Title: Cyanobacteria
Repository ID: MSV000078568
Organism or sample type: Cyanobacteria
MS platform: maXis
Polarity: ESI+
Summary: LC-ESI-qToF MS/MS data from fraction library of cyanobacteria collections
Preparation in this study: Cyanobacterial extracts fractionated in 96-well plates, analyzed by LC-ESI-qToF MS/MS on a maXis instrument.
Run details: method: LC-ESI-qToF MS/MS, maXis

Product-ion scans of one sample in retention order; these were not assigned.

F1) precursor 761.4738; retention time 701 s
strong (>30%): 226.9573 293.1023 319.1843 588.3580 645.3957 646.4023 759.5057
medium (5-30%): 181.0439 381.2222 522.6021 587.3445 757.5848 758.5327 759.5801

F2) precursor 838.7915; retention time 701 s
strong (>30%): 226.9510
medium (5-30%): 136.1162 291.1910 362.9269 430.9133 447.9188 495.5834 498.8984 566.8904 634.8906 702.8480 702.8867 835.5641 836.5663

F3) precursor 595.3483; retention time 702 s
strong (>30%): 133.0879 141.0744 167.1419 253.1063 303.2119 310.3063 333.2355 351.2428 353.2479 362.9257 437.3584 525.2836 563.4656 593.4725

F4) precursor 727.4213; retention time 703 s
strong (>30%): 226.9536 267.1940 268.2051 306.1367 413.2551 482.3444 641.4705 685.4376 686.4379 723.4911 723.5829 724.4824 725.4860 725.5820

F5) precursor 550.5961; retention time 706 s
strong (>30%): 130.1593 158.9633 264.1398 282.3081 296.3391 299.3572 321.2077 465.2649 481.2661 492.5579 508.5506 518.8755 533.4972 548.5794

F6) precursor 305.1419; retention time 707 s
strong (>30%): 212.2400 303.1015 303.1437 303.1986

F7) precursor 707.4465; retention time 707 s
strong (>30%): 153.1275 193.1561 226.9514 267.1954 268.1965 459.3414 460.3473 705.4983
medium (5-30%): 165.1645 475.3380 511.3750 551.3432 663.4661 705.5718

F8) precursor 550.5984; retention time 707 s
strong (>30%): 174.0163 254.2803 268.3016 298.3440 345.0016 481.2650 484.3519 492.5655 493.5595 503.2525 508.5500 548.3558 548.5800 548.8574

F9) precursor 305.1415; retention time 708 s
strong (>30%): 122.9395 182.9326 187.0918 212.2369 224.8143 243.0996 303.1031 303.1419

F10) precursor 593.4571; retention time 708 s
strong (>30%): 173.0804 282.3108 287.1546 315.1870 331.1726 359.1978 367.4419 455.3137 459.2012 561.2893 562.2902 590.4473 590.6091 591.3699

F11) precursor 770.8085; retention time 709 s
strong (>30%): 158.9634 226.9515 498.8987
medium (5-30%): 301.1562 302.2136 311.9296 352.0022 362.9235 430.9116 459.3858 499.9028 566.8808 634.8710 729.3625

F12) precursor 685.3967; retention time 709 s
strong (>30%): 683.4332
medium (5-30%): 122.0983 158.9623 193.1597 226.9468 243.9441 271.0810 281.0573 379.9097 429.0939 430.9087 451.2197 462.2959 597.3323

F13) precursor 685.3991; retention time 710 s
strong (>30%): 683.4332
medium (5-30%): 149.1353 165.1642 193.1609 207.1181 219.0943 221.0866 355.0700 357.2329 380.2905 384.1451 409.3361 429.0825 437.3031

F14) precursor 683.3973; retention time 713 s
strong (>30%): 153.1320 222.0763 226.9493 228.9477 229.1313 230.9328 410.8611 435.3444 447.8976 459.3403 680.5818 681.4314 681.5081 681.7374

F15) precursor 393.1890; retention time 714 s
strong (>30%): 149.0236 158.9624 159.9694 166.0911 205.8061 226.9566 256.0769 325.0721 333.1948 362.2783 390.2090 391.1894 391.2267 391.2728

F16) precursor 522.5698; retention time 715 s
strong (>30%): 270.3149

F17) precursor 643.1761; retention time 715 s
strong (>30%): 247.1312 461.2319 562.2950 641.2126
medium (5-30%): 317.2067 462.2380 527.1267 563.2944 599.5017 613.2103 615.1816 615.2179 639.4124 640.4095

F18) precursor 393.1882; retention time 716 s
strong (>30%): 147.1111 158.9629 169.8738 206.0801 226.9524 251.1533 256.9627 268.1744 327.2296 351.9992 372.3480 377.2047 391.1265 391.1908

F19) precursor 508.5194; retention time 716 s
strong (>30%): 136.1135 142.0645 158.9680 184.1080 256.2625 271.3177 356.3950 438.8315 465.5207 469.2267 471.0995 471.7771 505.5373 506.5551

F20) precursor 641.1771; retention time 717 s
strong (>30%): 461.2329 639.4059
medium (5-30%): 232.9804 242.9263 247.1279 447.2691 562.2933 563.2961 570.3269 613.2020 638.4471 638.4908 639.4933 639.6060

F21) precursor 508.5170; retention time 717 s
strong (>30%): 226.9491 227.1414 256.2630 257.2700 285.3038 338.3786 371.1548 441.2897 448.1490 450.5486 469.3297 505.3547 506.5531 506.7071

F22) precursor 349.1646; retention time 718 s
strong (>30%): 137.1618 160.1298 197.2034 218.1746 301.2109 307.2663 311.1144 331.2607 346.2620 347.2031 347.2639 347.3401

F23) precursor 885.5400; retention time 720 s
strong (>30%): 226.9521 533.2504 534.2546 606.2862 607.2933
medium (5-30%): 137.1365 227.1501 294.9506 379.9209 535.2615 608.2845 609.3001 719.8408 833.8438

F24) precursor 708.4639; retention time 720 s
strong (>30%): 267.1927 439.2015 459.3448 495.2651 496.2656 551.3284 663.4529 664.4561 705.4833
medium (5-30%): 440.1986 552.3260 608.3891 706.5273 706.5660

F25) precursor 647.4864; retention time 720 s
strong (>30%): 169.0442 235.1304 631.4920 645.5051
medium (5-30%): 206.1245 207.0970 253.0577 320.2251 449.3516 475.4148 479.3706 547.3973 599.5015 632.4914

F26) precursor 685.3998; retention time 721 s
strong (>30%): 683.4358
medium (5-30%): 158.9679 167.1469 214.1229 226.9523 240.0917 465.2341 525.4823 597.3289 616.8967 664.4418 665.4778 682.5480 683.5613

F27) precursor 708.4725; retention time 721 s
strong (>30%): 495.2682 496.2703 551.3312 663.4547
medium (5-30%): 439.2031 459.3507 552.3406 607.3959 608.3954 664.4637 665.4612 704.4707 705.4954 706.5254

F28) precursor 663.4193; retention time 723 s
strong (>30%): 383.1392 439.2053 495.2707 607.3873
medium (5-30%): 362.9294 388.2709 440.2087 496.2741 497.2737 551.3357 593.4943 608.4008 660.3553 661.4857

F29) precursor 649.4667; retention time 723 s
strong (>30%): 226.9542 263.1643 319.2271 379.9197 447.9106 561.4141 631.4913 632.4978 633.4969 646.4985 647.4337 647.4902
medium (5-30%): 409.2979 562.4167

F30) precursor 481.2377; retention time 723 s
strong (>30%): 182.1968 255.2409 256.2707 441.2975 442.3024 443.3021 462.4947 464.5387 478.5021 478.5332 479.2443 479.3891
medium (5-30%): 249.1841 413.2641
